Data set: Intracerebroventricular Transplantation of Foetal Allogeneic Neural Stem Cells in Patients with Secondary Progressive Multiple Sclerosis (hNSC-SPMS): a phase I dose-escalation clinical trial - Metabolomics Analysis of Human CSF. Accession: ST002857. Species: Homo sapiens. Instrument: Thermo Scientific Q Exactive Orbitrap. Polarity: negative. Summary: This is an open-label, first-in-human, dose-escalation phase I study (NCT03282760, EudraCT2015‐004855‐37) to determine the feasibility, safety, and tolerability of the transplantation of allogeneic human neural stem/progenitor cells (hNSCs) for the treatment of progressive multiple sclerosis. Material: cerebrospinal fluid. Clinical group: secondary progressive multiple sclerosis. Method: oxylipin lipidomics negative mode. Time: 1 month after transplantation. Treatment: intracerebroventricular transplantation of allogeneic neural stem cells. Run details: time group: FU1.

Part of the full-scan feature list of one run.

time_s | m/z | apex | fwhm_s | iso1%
294 | 173.030 | 2.3e4 | 14 | -
294 | 154.050 | 2.1e4 | 13 | -
294 | 164.926 | 2.0e4 | 13 | -
294 | 483.041 | 8.9e4 | 2 | 24
294 | 226.011 | 3.5e4 | 2 | -
294 | 149.071 | 3.4e4 | 24 | -
294 | 227.165 | 3.3e4 | 13 | -
294 | 451.058 | 3.1e4 | 2 | -
294 | 208.976 | 2.5e4 | 3 | -
294 | 653.301 | 4.6e4 | 2 | -
294 | 257.212 | 2.8e4 | 3 | -
294 | 595.121 | 2.3e4 | 13 | -
294 | 153.066 | 2.3e4 | 23 | -
294 | 204.940 | 2.2e4 | 23 | -
295 | 411.158 | 3.1e4 | 13 | -
295 | 134.035 | 3.0e4 | 15 | -
295 | 508.031 | 2.8e4 | 4 | -
295 | 201.113 | 2.7e4 | 13 | -
295 | 173.117 | 2.7e4 | 24 | -
295 | 182.081 | 2.3e4 | 24 | -
295 | 597.081 | 1.6e5 | 2 | 56
295 | 108.044 | 3.0e4 | 24 | -
295 | 507.049 | 2.0e4 | 5 | -
295 | 153.102 | 3.2e4 | 24 | -
295 | 112.039 | 2.7e4 | 23 | -
295 | 105.044 | 2.4e4 | 16 | -
295 | 231.931 | 1.9e4 | 22 | -
296 | 369.301 | 6.4e4 | 2 | 24
296 | 467.124 | 6.2e4 | 4 | 37
296 | 566.346 | 4.2e4 | 2 | 34
296 | 275.151 | 3.5e4 | 2 | -
296 | 445.317 | 3.9e4 | 3 | -
297 | 608.318 | 5.1e4 | 3 | -
297 | 303.002 | 3.4e4 | 3 | -
297 | 509.100 | 3.0e5 | 2 | 31
297 | 301.006 | 2.7e5 | 3 | -
297 | 499.072 | 2.5e5 | 3 | 43
297 | 419.051 | 2.2e5 | 3 | 27
297 | 645.066 | 1.9e5 | 2 | 60
297 | 343.053 | 1.5e5 | 3 | -
297 | 441.032 | 1.5e5 | 3 | 34
297 | 228.966 | 1.2e5 | 3 | -
297 | 553.127 | 1.2e5 | 2 | 33
297 | 509.008 | 7.1e4 | 3 | 43
297 | 635.036 | 6.6e4 | 2 | 56
297 | 271.013 | 6.4e4 | 3 | -
297 | 377.038 | 5.5e4 | 2 | -
297 | 491.090 | 4.7e4 | 2 | 32
297 | 530.302 | 4.0e4 | 2 | -
297 | 187.097 | 3.4e4 | 24 | -
297 | 567.142 | 3.2e4 | 2 | -
297 | 759.043 | 2.9e4 | 1 | -
297 | 418.959 | 2.9e4 | 3 | -
297 | 337.215 | 2.5e4 | 3 | -
297 | 345.049 | 2.4e4 | 1 | -
297 | 713.054 | 2.4e4 | 2 | -
297 | 229.965 | 2.0e4 | 2 | -
297 | 241.217 | 2.0e4 | 11 | -
297 | 347.244 | 1.0e5 | 2 | 22
297 | 480.309 | 4.9e4 | 3 | -
297 | 302.005 | 4.7e4 | 3 | -
297 | 585.448 | 2.4e4 | 4 | -
297 | 133.040 | 2.4e4 | 24 | -
297 | 689.092 | 2.0e4 | 2 | -
297 | 396.311 | 1.9e4 | 3 | -
298 | 337.206 | 9.3e4 | 3 | 19
298 | 583.029 | 8.5e4 | 3 | 59
298 | 635.425 | 5.1e4 | 4 | 33
298 | 667.048 | 3.1e4 | 3 | -
298 | 627.495 | 2.7e4 | 4 | -
298 | 409.136 | 2.5e4 | 3 | -
298 | 341.270 | 2.2e4 | 3 | -
298 | 135.055 | 1.9e4 | 14 | -
298 | 168.102 | 1.9e4 | 23 | -
298 | 450.098 | 1.9e4 | 3 | -
298 | 647.108 | 3.5e4 | 3 | 48
298 | 127.086 | 2.5e4 | 16 | -
298 | 486.038 | 2.2e4 | 2 | -
298 | 187.133 | 2.0e4 | 23 | -
299 | 269.212 | 1.3e5 | 6 | -
299 | 261.134 | 4.5e4 | 2 | -
299 | 132.055 | 2.1e4 | 10 | -
300 | 165.066 | 2.2e4 | 19 | -
300 | 472.328 | 3.8e4 | 3 | -
300 | 597.081 | 1.4e5 | 3 | 51
300 | 407.187 | 1.0e5 | 7 | -
300 | 643.086 | 4.6e4 | 2 | 53
300 | 309.083 | 2.0e4 | 2 | -
301 | 423.074 | 1.4e5 | 3 | 31
301 | 593.454 | 7.1e4 | 3 | 33
301 | 727.443 | 4.8e4 | 2 | 42
301 | 237.044 | 2.5e4 | 3 | -
301 | 503.067 | 2.5e4 | 3 | -
301 | 526.091 | 2.3e4 | 2 | -
301 | 416.980 | 2.2e4 | 5 | -
301 | 317.054 | 2.1e4 | 7 | -
301 | 391.092 | 2.0e4 | 2 | -
301 | 419.051 | 2.9e5 | 2 | 30
301 | 463.095 | 2.6e5 | 3 | 36
301 | 343.053 | 2.2e5 | 3 | 26
